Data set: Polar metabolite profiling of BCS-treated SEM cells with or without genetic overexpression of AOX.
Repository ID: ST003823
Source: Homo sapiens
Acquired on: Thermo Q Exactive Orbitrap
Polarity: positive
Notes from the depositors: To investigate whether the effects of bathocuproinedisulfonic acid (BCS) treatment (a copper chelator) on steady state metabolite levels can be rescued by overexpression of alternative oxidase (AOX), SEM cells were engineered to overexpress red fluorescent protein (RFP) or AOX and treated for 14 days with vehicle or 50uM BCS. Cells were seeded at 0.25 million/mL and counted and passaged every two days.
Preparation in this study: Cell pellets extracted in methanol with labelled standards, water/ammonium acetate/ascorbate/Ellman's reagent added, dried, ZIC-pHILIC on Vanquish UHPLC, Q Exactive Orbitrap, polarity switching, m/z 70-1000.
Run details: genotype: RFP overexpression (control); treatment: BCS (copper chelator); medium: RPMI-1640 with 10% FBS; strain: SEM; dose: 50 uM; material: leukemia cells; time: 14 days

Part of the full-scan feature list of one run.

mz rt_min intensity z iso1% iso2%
464.079 12.43 6.0e4 - - -
130.050 12.45 4.4e5 - - -
159.040 12.45 2.6e5 - - -
288.082 12.45 2.5e5 - - -
289.066 12.45 2.0e5 - - -
611.173 12.45 1.9e5 1 36 -
710.357 12.45 1.6e5 - - -
823.590 12.45 1.0e5 - - -
245.076 12.45 9.8e4 - - -
828.752 12.45 9.0e4 - - -
543.033 12.45 8.6e4 - - -
70.350 12.45 8.3e4 - - -
361.038 12.45 8.2e4 - - -
649.129 12.45 7.6e4 - - -
136.039 12.45 7.4e4 - - -
823.421 12.45 6.4e4 - - -
270.071 12.45 5.9e4 - - -
193.133 12.45 4.2e4 - - -
384.068 12.45 3.9e4 - - -
476.196 12.45 3.8e4 - - -
234.076 12.48 2.8e5 - - -
710.214 12.48 2.7e5 - - -
438.180 12.48 2.6e5 1 13 -
350.055 12.48 1.8e5 - - -
993.499 12.48 1.7e5 - - -
539.162 12.48 1.2e5 - - -
88.039 12.48 1.1e5 - - -
364.144 12.48 9.3e4 - - -
70.065 12.48 8.4e4 - - -
830.670 12.48 8.3e4 - - -
131.044 12.48 5.7e4 - - -
185.055 12.48 5.0e4 - - -
409.154 12.48 4.7e4 - - -
112.050 12.48 3.8e4 - - -
351.149 12.50 2.6e5 - - -
250.987 12.50 1.8e5 - - -
709.641 12.50 1.3e5 - - -
250.050 12.50 4.7e4 - - -
191.139 12.50 4.5e4 - - -
431.382 12.50 4.4e4 - - -
115.086 12.53 3.3e5 - - -
402.085 12.53 6.6e4 - - -
621.187 12.53 6.3e4 - - -
407.041 12.53 5.1e4 - - -
621.563 12.53 4.9e4 - - -
296.044 12.58 3.9e4 - - -
129.138 12.58 3.9e4 - - -
369.247 12.60 1.5e5 1 21 -
146.165 12.60 1.1e5 - - -
142.948 12.60 5.1e4 - - -
830.753 12.60 4.9e4 - - -
621.312 12.63 8.5e4 - - -
617.691 12.63 4.6e4 - - -
424.100 12.66 1.5e5 - - -
584.135 12.71 4.2e4 - - -
140.126 12.76 4.2e4 - - -
144.102 12.78 2.9e5 - - -
179.128 12.81 5.1e4 - - -
710.644 12.89 3.8e4 - - -
308.090 12.94 4.3e4 - - -
243.157 12.97 4.3e4 - - -
545.964 12.99 3.1e5 1 27 21
563.973 12.99 1.5e5 1 23 -
562.990 12.99 7.2e4 - - -
405.007 12.99 7.0e4 - - -
598.065 12.99 6.1e4 - - -
586.991 13.02 1.3e5 1 25 -
561.940 13.02 7.7e4 - - -
175.144 13.02 6.9e4 - - -
567.942 13.02 5.7e4 - - -
377.117 13.07 4.3e4 - - -
152.056 13.10 1.2e5 - - -
255.097 13.12 5.5e4 - - -
127.061 13.12 5.4e4 - - -
366.064 13.15 4.4e4 - - -
830.585 13.17 5.4e4 - - -
618.318 13.22 3.9e4 - - -
372.051 13.38 3.9e4 - - -
988.640 13.43 8.1e4 - - -
101.071 13.48 4.1e5 - - -
988.757 13.48 5.0e4 - - -
177.108 13.54 4.9e4 - - -
191.076 13.54 4.7e4 - - -
154.130 13.56 4.7e4 - - -
246.180 13.61 2.7e5 1 12 -
154.123 13.61 2.0e5 - - -
136.100 13.61 9.4e4 - - -
90.094 13.61 8.5e4 - - -
347.070 13.61 4.9e4 - - -
84.080 13.64 6.8e4 - - -
830.585 13.64 5.6e4 - - -
304.065 13.66 2.4e5 1 13 -
360.031 13.66 1.8e5 - - -
367.132 13.66 1.7e5 1 12 -
366.038 13.66 1.7e5 - - -
199.091 13.66 8.9e4 - - -
276.070 13.66 7.4e4 - - -
286.055 13.66 7.1e4 - - -
665.125 13.66 6.6e4 - - -
476.194 13.66 4.2e4 - - -
988.700 13.69 6.5e4 - - -
388.021 13.69 4.7e4 - - -
194.044 13.69 4.2e4 - - -
385.071 13.69 4.0e4 - - -
100.087 13.72 2.1e5 - - -
212.149 13.74 3.9e4 - - -
779.875 13.74 3.8e4 - - -
139.123 13.85 4.0e5 - - -
714.636 13.85 1.2e5 - - -
714.469 13.85 1.1e5 - - -
779.784 13.87 1.3e5 - - -
779.510 13.87 1.1e5 - - -
715.054 13.87 7.3e4 - - -
857.660 13.87 4.2e4 - - -
779.328 13.90 5.6e4 - - -
779.693 13.92 1.4e5 - - -
714.804 13.92 1.1e5 - - -
779.419 13.95 1.4e5 - - -
109.101 13.95 4.1e4 - - -
82.013 13.98 4.7e4 - - -
70.065 14.00 1.6e5 - - -
714.887 14.00 1.5e5 - - -
710.500 14.00 4.7e4 - - -
714.720 14.03 1.4e5 - - -
185.135 14.03 7.3e4 - - -
857.460 14.03 5.3e4 - - -
136.105 14.03 4.3e4 - - -
186.196 14.03 3.8e4 - - -
779.601 14.05 1.1e5 - - -
175.180 14.05 1.0e5 - - -
175.090 14.05 6.7e4 - - -
198.148 14.05 5.8e4 - - -
175.056 14.05 5.7e4 - - -
617.816 14.05 5.0e4 - - -
158.092 14.08 3.0e5 - - -
130.097 14.08 2.4e5 - - -
70.065 14.08 2.0e5 - - -
219.082 14.08 1.5e5 - - -
116.070 14.08 1.5e5 - - -
175.125 14.08 1.2e5 - - -
175.131 14.08 7.4e4 - - -
157.108 14.08 6.0e4 - - -
249.169 14.08 4.3e4 - - -
218.186 14.10 3.1e5 - - -
185.118 14.10 1.4e5 - - -
714.553 14.10 1.1e5 - - -
179.090 14.10 6.5e4 - - -
213.074 14.10 4.5e4 - - -
210.196 14.10 4.0e4 - - -
386.204 14.10 4.0e4 - - -
176.116 14.13 5.2e5 1 7 -
197.100 14.13 4.9e5 1 7 -
175.112 14.13 3.0e5 - - -
184.130 14.13 2.5e5 - - -
207.109 14.13 2.0e5 - - -
167.103 14.13 1.1e5 - - -
75.075 14.13 8.6e4 - - -
229.090 14.13 8.0e4 - - -
187.131 14.13 7.0e4 - - -
253.096 14.13 5.7e4 - - -
97.076 14.13 5.1e4 - - -
371.210 14.13 5.1e4 - - -
159.112 14.13 4.2e4 - - -
175.104 14.13 3.8e4 - - -
138.105 14.15 1.0e5 - - -
621.438 14.15 6.1e4 - - -
238.114 14.15 5.6e4 - - -
122.084 14.15 4.9e4 - - -
197.117 14.15 4.5e4 - - -
381.218 14.15 4.1e4 - - -
175.129 14.18 8.4e4 - - -
175.058 14.18 5.8e4 - - -
254.092 14.18 4.7e4 - - -
252.188 14.18 4.2e4 - - -
219.189 14.18 3.8e4 - - -
175.106 14.21 5.3e4 - - -
779.784 14.26 3.8e4 - - -
148.060 14.28 4.0e4 - - -
428.034 14.34 5.1e4 - - -
714.468 14.34 4.0e4 - - -
111.091 14.44 3.2e5 - - -
72.081 14.44 1.8e5 - - -
710.500 14.46 3.9e4 - - -
828.585 14.49 3.9e4 - - -
139.018 14.52 1.5e5 - - -
189.134 14.60 1.0e5 - - -
521.062 14.62 4.3e4 - - -
125.107 14.65 5.6e4 - - -
621.312 14.78 3.9e4 - - -
431.382 14.88 4.4e4 - - -
710.500 14.91 3.9e4 - - -
193.001 14.96 5.3e4 - - -
157.086 15.01 3.9e4 - - -
296.044 15.14 5.7e4 - - -
262.887 15.14 4.9e4 - - -
173.117 15.14 3.9e4 - - -
257.932 15.17 1.1e5 - - -
464.371 15.17 4.2e4 - - -
456.936 15.27 4.2e4 - - -
87.104 15.40 4.0e4 - - -
